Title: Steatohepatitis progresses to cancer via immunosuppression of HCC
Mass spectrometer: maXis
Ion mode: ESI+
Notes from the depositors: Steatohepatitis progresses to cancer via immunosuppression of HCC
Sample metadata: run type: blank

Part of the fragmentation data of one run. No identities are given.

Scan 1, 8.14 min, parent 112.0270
m/z	Abund
112.0271	1000
99.0202	147
97.0072	139
110.0151	132
109.0159	117
88.0045	107
97.9113	100
89.0091	98
98.0098	98
107.0091	98

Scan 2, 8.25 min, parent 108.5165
m/z	Abund
77.9968	1000
96.0088	769
87.0034	554
99.0133	461

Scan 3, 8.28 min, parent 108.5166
m/z	Abund
98.5116	1000
87.0022	205
96.0092	158
104.5269	75
95.5240	50

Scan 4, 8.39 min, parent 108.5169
m/z	Abund
98.5108	1000
96.0087	171
106.5275	105
87.0040	91
97.5144	84

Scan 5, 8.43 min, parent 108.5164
m/z	Abund
105.0119	1000
85.0047	926
77.9950	889
87.0003	852

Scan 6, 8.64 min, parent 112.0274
m/z	Abund
112.0282	1000
97.0086	387
93.0193	273
106.0167	262
88.0022	223
98.0047	203
100.0083	168
84.0167	141
100.0241	137
90.8951	109

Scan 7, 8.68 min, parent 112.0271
m/z	Abund
112.0273	1000
98.0079	345
93.0155	222
88.0033	213
99.0213	171
90.0175	147
89.0146	108
106.0140	105
97.0102	93
100.0178	78

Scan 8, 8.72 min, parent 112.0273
m/z	Abund
112.0262	1000
88.0008	257
97.0084	254
93.0164	204
109.0135	162
99.0185	141
100.0122	136
106.0186	118
84.0126	92
98.0022	89

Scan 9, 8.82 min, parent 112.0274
m/z	Abund
112.0269	1000
99.0188	300
106.0133	291
100.0091	219
89.0000	201
93.0190	139
97.0054	132
98.0062	96
109.0151	94
107.0165	92

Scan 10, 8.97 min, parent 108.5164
m/z	Abund
96.0075	1000
86.0042	598
98.0131	412
105.0163	265
84.0150	255

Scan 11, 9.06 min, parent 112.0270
m/z	Abund
112.0271	1000
97.0085	957
98.0053	471
99.0207	405
88.0221	319
97.0260	319
106.0140	286
93.0180	214
107.0103	162
90.0001	157

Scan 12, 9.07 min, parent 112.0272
m/z	Abund
112.0282	1000
97.0084	594
109.0169	354
99.0195	341
98.0055	321
88.9994	245
93.0196	233
103.0220	209
88.0017	169
107.0109	149

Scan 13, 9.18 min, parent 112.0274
m/z	Abund
112.0275	1000
106.0136	473
88.0027	201
107.0147	186
88.0206	161
87.0025	136
97.0217	115
102.9943	108
110.0146	108
89.0014	97

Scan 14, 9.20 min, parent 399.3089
m/z	Abund
399.3073	1000
391.2585	73
341.2539	54
373.0286	54
255.1560	52
217.1051	51
380.8372	49
351.0798	46
135.0067	44
128.9873	41

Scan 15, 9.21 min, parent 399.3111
m/z	Abund
399.3096	1000
379.3143	161
363.1965	85
397.3227	85
248.9532	80
331.9410	76
293.1337	65
223.0951	63
396.1199	61
264.2531	59

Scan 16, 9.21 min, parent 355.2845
m/z	Abund
353.2877	1000
149.0117	865
325.0796	865
90.9762	757
312.9577	676
113.0756	649
331.2988	649
252.9145	622
319.0161	595
339.2986	595

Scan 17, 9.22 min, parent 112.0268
m/z	Abund
112.0272	1000
97.0079	500
98.0153	271
88.9997	267
106.0164	259
84.0141	250
109.0173	250
107.0088	225
88.0002	216
75.0099	203

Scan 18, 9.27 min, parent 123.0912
m/z	Abund
123.0924	1000
112.0266	293
111.0394	276
113.9599	267

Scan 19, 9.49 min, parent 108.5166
m/z	Abund
99.9469	1000
87.0004	965
100.0230	828
96.0060	793

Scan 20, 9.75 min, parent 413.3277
m/z	Abund
413.3235	1000
205.1339	94
362.7677	92
339.2340	89
370.2575	67
393.0469	65
371.7694	60
80.9452	58
279.0010	58
149.0121	53

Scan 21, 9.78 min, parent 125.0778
m/z	Abund
84.9600	1000
96.0455	235
117.0248	226
96.0226	191
78.0315	157
102.9527	122

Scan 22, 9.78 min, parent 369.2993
m/z	Abund
369.2994	1000
266.1501	193
197.0134	155
252.0237	136
136.9324	122
239.0369	122
327.1030	117
342.1089	117
99.1152	108
119.0855	108

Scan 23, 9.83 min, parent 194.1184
m/z	Abund
194.1205	1000
135.0432	837
159.0004	167
148.1949	154
107.9643	119
111.9453	119
176.0182	115
131.0031	101
150.9870	97
154.9659	97

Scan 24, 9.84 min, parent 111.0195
m/z	Abund
97.0075	1000
106.0133	552
88.0033	453
100.0122	320
87.0028	267
96.0101	262
109.0194	221
105.0115	215
96.9854	203
77.9986	192

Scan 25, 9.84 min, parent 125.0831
m/z	Abund
115.9597	1000
84.9583	915
84.0435	596
109.0213	553
94.9021	511
116.9711	489
102.9434	447
107.0585	404

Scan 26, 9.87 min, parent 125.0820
m/z	Abund
84.9586	1000
84.0425	508
96.0438	476
115.9645	476
108.0584	413
107.0584	381
116.9699	238

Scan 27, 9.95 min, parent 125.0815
m/z	Abund
117.9589	1000
102.9607	649
84.0481	594
122.0231	567
115.9564	541

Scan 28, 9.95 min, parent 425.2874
m/z	Abund
425.2870	1000
126.0369	49
329.9686	47
386.2487	47
423.2270	44
171.0042	43
220.0482	42
420.3593	42
376.9573	40
387.1134	40

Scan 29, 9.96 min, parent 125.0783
m/z	Abund
125.0774	1000
84.9557	304
120.9780	264
114.0259	230
116.9732	189
98.0172	183
115.9615	142
80.0447	128

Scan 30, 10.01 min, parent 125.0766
m/z	Abund
125.0741	1000
115.9549	297
118.9726	297
80.0501	230

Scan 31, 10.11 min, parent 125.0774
m/z	Abund
125.0763	1000
115.9682	172
84.9573	132
116.9726	118
107.0611	113

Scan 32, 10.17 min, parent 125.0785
m/z	Abund
115.9635	1000
115.0269	652
120.9789	621
102.9913	546
122.0256	546
116.9685	530
83.0481	318
84.9575	227

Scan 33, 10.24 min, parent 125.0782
m/z	Abund
116.9709	1000
83.0577	635
117.9574	452
98.0209	430
102.9642	280
115.9622	237
119.9507	215
122.9648	204
84.0421	140

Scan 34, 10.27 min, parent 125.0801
m/z	Abund
115.9626	1000
84.9597	440

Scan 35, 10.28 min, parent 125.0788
m/z	Abund
116.9713	1000
83.0452	405
107.0238	393
84.9579	342
84.0608	317

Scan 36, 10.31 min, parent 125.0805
m/z	Abund
125.0816	1000
115.9659	327
80.0483	222
116.9681	222
78.0317	129
84.9550	129
78.0205	56

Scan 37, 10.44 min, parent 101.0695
m/z	Abund
101.0705	1000
98.0059	210
79.0161	135
88.9999	103
88.0238	94
99.0073	91

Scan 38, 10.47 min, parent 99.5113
m/z	Abund
99.5121	1000
97.0097	771

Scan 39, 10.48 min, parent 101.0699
m/z	Abund
101.0684	1000
99.0048	243
98.0166	132
79.0163	90

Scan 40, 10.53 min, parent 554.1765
m/z	Abund
371.1031	1000
223.0658	629
297.0852	625
299.0611	504
355.0699	500
225.0429	438
285.0118	308
207.0345	241
281.0491	210
372.1071	192

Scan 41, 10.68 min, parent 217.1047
m/z	Abund
217.1038	1000
199.9831	117
151.9422	113
176.9473	109
133.9306	104
132.0094	96
149.0083	96
176.0847	96
201.1134	96
167.0209	83

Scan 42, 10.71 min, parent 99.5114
m/z	Abund
88.0033	1000
99.5103	891
90.7751	727
91.3093	509
90.9988	364
97.0089	291

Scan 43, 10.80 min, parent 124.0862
m/z	Abund
124.0859	1000
84.9557	21

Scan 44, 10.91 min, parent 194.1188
m/z	Abund
194.1202	1000
135.0404	241
172.9810	150
177.0865	117
135.0634	113
154.9301	109
178.1199	95
154.9666	69
172.9393	69

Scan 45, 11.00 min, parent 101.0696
m/z	Abund
101.0688	1000
97.0283	82
93.9981	66
98.0061	66

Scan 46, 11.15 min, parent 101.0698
m/z	Abund
101.0693	1000
98.0070	142
79.9962	112

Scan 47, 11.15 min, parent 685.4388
m/z	Abund
685.4369	1000
679.4727	95
677.8291	68
233.1095	67
622.4379	65
677.6390	65
433.2379	64
117.0889	62
642.0938	56
122.0626	54

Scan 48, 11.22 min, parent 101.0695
m/z	Abund
101.0688	1000
99.0058	97
98.0075	74
97.0080	72
89.0051	50

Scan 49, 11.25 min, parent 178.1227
m/z	Abund
178.1254	1000
119.0454	166
135.9288	110
91.0568	74
136.1015	60
133.0286	56
135.0330	52
136.9321	44
120.0781	40
131.0022	36

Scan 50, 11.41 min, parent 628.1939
m/z	Abund
371.1033	1000
355.0710	774
299.0605	527
223.0661	461
225.0443	456
372.1018	334
356.0714	283
285.0148	263
300.0639	219
286.0085	211

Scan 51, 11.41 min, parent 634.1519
m/z	Abund
634.1504	1000
356.0736	180
449.1161	127
374.1022	118
285.0820	89
374.1335	82
149.0613	77
161.0750	72
226.0557	72
340.1041	72

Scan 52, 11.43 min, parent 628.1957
m/z	Abund
371.1028	1000
372.1018	501
355.0730	462
223.0648	445
299.0618	280
373.0932	272
445.1290	264
225.0438	205
281.0547	201
356.0709	199

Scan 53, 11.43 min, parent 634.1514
m/z	Abund
634.1542	1000
225.0515	220
357.0622	151
372.1016	127
446.7347	119
371.0993	101
360.0300	95
268.9915	87
355.0734	87
578.4927	77

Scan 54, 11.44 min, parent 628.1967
m/z	Abund
371.1018	1000
355.0723	649
285.0121	512
225.0443	497
356.0699	477
372.1003	445
299.0624	431
223.0615	402
281.0505	239
445.1240	201

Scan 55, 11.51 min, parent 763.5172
m/z	Abund
101.0699	1000
184.0741	626
102.0691	134
185.0804	98
760.5853	74
146.9878	66
497.7712	62
619.6166	53
761.5931	53
201.1642	48

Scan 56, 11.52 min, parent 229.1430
m/z	Abund
229.1412	1000
204.9566	123
119.9715	101
190.9088	90
211.1331	90
133.9728	86
186.9493	71
149.0821	67
153.0425	67
165.9566	52

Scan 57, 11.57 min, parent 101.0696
m/z	Abund
101.0692	1000
89.0019	163
98.0065	61

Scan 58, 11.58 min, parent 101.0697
m/z	Abund
101.0695	1000
98.0046	87
89.0038	58

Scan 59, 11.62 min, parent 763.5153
m/z	Abund
101.0695	1000
184.0744	479
760.5372	113
464.2866	98
760.5781	89
761.5724	74
102.0680	72
763.5203	58
761.6269	57
185.0759	54

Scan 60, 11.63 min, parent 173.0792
m/z	Abund
173.0789	1000
133.9299	148
87.0891	120
90.9776	120
151.9390	112
144.9837	92
130.0586	84

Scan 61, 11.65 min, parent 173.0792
m/z	Abund
173.0785	1000
130.0594	176
140.0417	127
133.9337	106
151.9388	81
136.1080	70
130.9308	60
155.0278	53
157.0558	42
166.9585	42

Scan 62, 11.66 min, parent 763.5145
m/z	Abund
101.0693	1000
184.0735	305
760.5752	103
619.5988	92
759.5903	65
760.6216	59
537.3377	56
469.2455	53
746.4473	53
216.9354	52

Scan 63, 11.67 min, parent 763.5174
m/z	Abund
101.0690	1000
184.0730	304
102.0728	213
763.5145	98
761.5991	95
760.6167	94
101.0487	76
759.5632	65
184.0467	60
730.4412	57

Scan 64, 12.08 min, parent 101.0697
m/z	Abund
101.0703	1000
98.0083	30

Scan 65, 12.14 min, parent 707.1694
m/z	Abund
707.1724	1000
184.0743	279
357.0666	126
699.4944	121
705.5812	116
607.3896	115
355.0704	100
664.4657	91
225.0628	78
703.5793	71

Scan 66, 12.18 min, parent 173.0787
m/z	Abund
173.0782	1000
133.9275	101
120.9579	70
96.0803	67
131.0854	64
151.9396	52
133.9659	37

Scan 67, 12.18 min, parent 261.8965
m/z	Abund
205.0734	1000
240.1562	667
172.9945	641
199.0741	615
221.9669	615
238.8791	590
196.9714	538
192.8805	513
159.0903	487
116.9742	462

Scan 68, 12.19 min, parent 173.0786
m/z	Abund
173.0780	1000
86.0893	162
133.9321	123
131.0815	111
151.9427	106
170.9364	94

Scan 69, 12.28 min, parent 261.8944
m/z	Abund
134.0779	1000
218.1116	898
243.8905	744
125.0086	718
201.1182	590
214.0772	564
177.0930	513
260.1507	462
217.9057	436
115.9637	359

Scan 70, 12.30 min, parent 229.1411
m/z	Abund
229.1412	1000
149.0736	224
184.8910	118
181.9808	110
163.9624	106
186.9819	98
163.1231	94
166.9836	90
149.1054	82
158.9650	82

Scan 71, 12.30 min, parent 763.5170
m/z	Abund
101.0696	1000
184.0737	346
763.5143	122
760.5725	93
761.5639	39
124.9991	38
185.0740	34
186.0756	33
760.6274	27
706.4743	26

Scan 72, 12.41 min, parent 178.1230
m/z	Abund
137.1171	1000
91.0532	757
119.0510	703
105.0684	676
137.9235	676
171.9487	568
94.8977	459

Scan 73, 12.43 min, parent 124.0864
m/z	Abund
124.0869	1000
83.0595	9

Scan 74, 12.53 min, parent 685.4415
m/z	Abund
685.4467	1000
674.6284	182
349.2659	179
175.1379	152
310.8743	139
195.8055	125
629.5132	125
342.1932	122
683.4982	122
284.8145	108

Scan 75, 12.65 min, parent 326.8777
m/z	Abund
261.8953	1000
243.8839	551
90.9755	343
207.1344	264
263.8915	222
289.1457	222
158.9648	213
245.8790	213
262.8890	213
238.8799	208

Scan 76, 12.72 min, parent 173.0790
m/z	Abund
173.0793	1000
131.0577	99
133.9271	59
151.9386	59

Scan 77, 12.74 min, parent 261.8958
m/z	Abund
80.9463	1000
261.8990	656
159.0993	639
260.1555	590
222.8570	525
237.9848	475
207.1416	426
176.1284	410
245.8779	410
202.0918	393

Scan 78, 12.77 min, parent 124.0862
m/z	Abund
124.0861	1000
83.0557	17

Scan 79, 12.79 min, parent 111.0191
m/z	Abund
97.0078	1000
106.0168	591
109.0164	375
111.0186	283
88.0024	262
100.0075	253
97.9958	156
88.9994	122
91.0091	118

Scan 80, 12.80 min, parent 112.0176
m/z	Abund
106.0147	1000
109.0168	659
97.0104	479
98.0058	467
89.0056	198
100.0106	198
78.9980	186
105.9977	180
88.0039	150
98.1063	84

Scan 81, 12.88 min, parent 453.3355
m/z	Abund
453.3418	1000
216.9303	148
187.0379	144
286.8233	133
216.0365	125
334.1644	122
362.9708	122
192.0366	118
205.0508	118
407.9532	118

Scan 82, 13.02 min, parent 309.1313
m/z	Abund
309.1326	1000
307.1974	148
209.0855	144
260.8818	132
152.0143	128
216.0674	123
124.0870	107
184.8899	91
242.8499	91
263.0170	91

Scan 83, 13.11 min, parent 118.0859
m/z	Abund
118.0867	1000
94.9418	49

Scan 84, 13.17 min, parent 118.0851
m/z	Abund
118.0850	1000
100.0617	139

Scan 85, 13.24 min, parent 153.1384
m/z	Abund
153.1366	1000
112.0367	82
126.0680	69
109.0741	67
138.9799	59
135.0907	57
136.1106	57
124.0774	54
110.0678	51
112.0842	28

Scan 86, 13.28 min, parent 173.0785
m/z	Abund
173.0780	1000
133.9316	134
130.0639	132
130.9948	57
151.9415	49

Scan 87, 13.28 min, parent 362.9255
m/z	Abund
226.9542	1000
196.8723	222
182.9604	164
246.0203	155
176.0714	135
265.2447	130
126.0257	126
194.0534	111
258.8093	111
90.9726	101

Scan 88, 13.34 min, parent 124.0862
m/z	Abund
124.0862	1000
124.0384	137
123.0925	116
123.9660	19

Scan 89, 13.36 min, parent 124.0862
m/z	Abund
124.0862	1000
78.0364	10

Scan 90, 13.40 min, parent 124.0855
m/z	Abund
124.0852	1000
83.0577	27
121.9639	7

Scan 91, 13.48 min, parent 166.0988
m/z	Abund
166.0989	1000
84.0467	174
121.0845	165
149.0874	103
120.0805	87
138.1257	87
81.9230	54

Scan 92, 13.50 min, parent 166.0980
m/z	Abund
166.0952	1000
124.0879	502
148.0916	164
125.0856	123
120.0830	105
81.0406	78
82.9439	73
123.0643	64

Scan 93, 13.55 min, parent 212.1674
m/z	Abund
130.0861	1000
172.0912	223
153.1357	169
171.0273	169
173.0769	108
195.1257	88

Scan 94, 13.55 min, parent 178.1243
m/z	Abund
178.1246	1000
135.0691	132
153.9356	116
150.1186	84
162.0894	74
137.0735	68
119.0503	61
135.9233	45

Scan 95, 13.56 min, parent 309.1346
m/z	Abund
309.1357	1000
90.9741	147
294.1587	147
162.9020	134
80.9480	124
242.8462	120
163.0035	101
289.1396	97
307.1091	97
97.1022	92

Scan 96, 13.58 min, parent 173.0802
m/z	Abund
173.0779	1000
130.0598	217
141.9789	81
101.0721	78

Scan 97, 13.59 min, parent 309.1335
m/z	Abund
309.1353	1000
250.9866	195
293.2800	164
138.9050	159
269.0051	127
307.2324	118
80.9439	114
183.1192	109
107.9655	95
176.0434	91

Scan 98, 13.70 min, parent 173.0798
m/z	Abund
173.0787	1000
130.0615	69

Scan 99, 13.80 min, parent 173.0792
m/z	Abund
173.0802	1000
156.0659	127
151.9421	95
130.0613	84
131.0835	80
133.9291	51

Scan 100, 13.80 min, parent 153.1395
m/z	Abund
153.1389	1000
127.0902	44
